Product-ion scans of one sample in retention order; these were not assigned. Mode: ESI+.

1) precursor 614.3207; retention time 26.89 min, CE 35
>25%: 232.0325 336.1229 337.1297 378.3409 450.4358 451.3143 452.2576 484.1500 485.1863 565.2488 569.2253 595.4313 596.4075
<25%: 229.0627 232.9987 289.2463 322.0947 362.8947 374.9437 392.0425 408.4399 421.7627 424.0708 441.2664 466.2662 473.5721 498.5495 514.4127 515.8071 521.3834 533.5043 541.3084 552.3282 567.7141 570.1106 597.5705

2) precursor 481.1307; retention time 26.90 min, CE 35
>25%: 465.0749
<25%: 169.1889 259.9637 267.0625 301.9541 321.2248 352.2632 367.4001 406.3445 447.2834 473.3127

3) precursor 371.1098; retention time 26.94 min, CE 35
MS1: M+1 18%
>25%: 208.9963
<25%: 163.0915 191.0576 352.3147 353.1913

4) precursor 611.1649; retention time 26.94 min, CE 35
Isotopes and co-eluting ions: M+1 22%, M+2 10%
>25%: 319.1672 449.1859
<25%: 318.2320 448.2655 481.1217 593.2466

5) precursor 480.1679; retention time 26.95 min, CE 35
>25%: 169.0395 265.0495 330.8552 435.3026 436.3689
<25%: 146.9543 149.9631 151.1373 193.1326 205.1059 211.0752 235.0082 247.2272 258.9025 282.9811 294.9639 300.8633 303.1028 312.0845 317.3832 318.3943 341.4144 346.3763 348.1411 349.2105 364.3167 374.2343 392.3370 415.3862 433.9896 437.3059 440.5059 459.4666 461.4179 462.1989 469.2429

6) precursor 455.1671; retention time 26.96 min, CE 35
>25%: 323.1437
<25%: 161.0025 437.2964

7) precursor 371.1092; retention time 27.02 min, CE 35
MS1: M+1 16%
>25%: 209.0518
<25%: 163.0800 191.0582 353.0571

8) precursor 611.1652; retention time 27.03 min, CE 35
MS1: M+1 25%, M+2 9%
>25%: 449.2978 450.2038 451.2515
<25%: 319.0835 320.1000 321.0742 481.0591 481.9775 483.1495 594.3187

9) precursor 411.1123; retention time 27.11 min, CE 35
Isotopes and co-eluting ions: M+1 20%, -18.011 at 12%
>25%: 231.0520 393.0196
<25%: 136.9948 167.1934 230.0082 245.2077 263.0533 271.1732 281.2303 288.9633 297.0562 307.1433 309.1984 317.0356 320.9845 322.2079 327.9233 329.3302 341.7557 345.2329 351.2722 357.1161 360.1358 364.8927 367.2052 369.3333 373.6693 375.2378 388.8453 392.0307 395.1719 396.1815 400.9962

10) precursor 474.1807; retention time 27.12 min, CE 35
>25%: 392.9290 410.9560
<25%: 212.9902 230.9631 249.0558 356.9080 374.8502 410.2495 455.2289 456.3387

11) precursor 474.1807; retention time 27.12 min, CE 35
>25%: 392.9823 410.9392
<25%: 230.9908 248.9741 356.9711 374.8925 392.3419 394.0713 410.2873 411.9521 456.2614 457.1922

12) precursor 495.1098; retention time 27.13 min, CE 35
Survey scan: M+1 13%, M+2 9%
>25%: 451.2998
<25%: 319.2014 329.0691 365.2517 409.1666 441.3034 459.2794 476.5433 477.4011

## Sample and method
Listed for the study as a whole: Petroselinum crispum, blank sample
Instrument: LTQ-FT (Thermo Fisher Scientific)
This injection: cultivar: Paramount; organism: Petroselinum crispum; treatment: cultivation shelf grown, 15N labeled; tissue: root
Project: LC-MS analysis of parsley
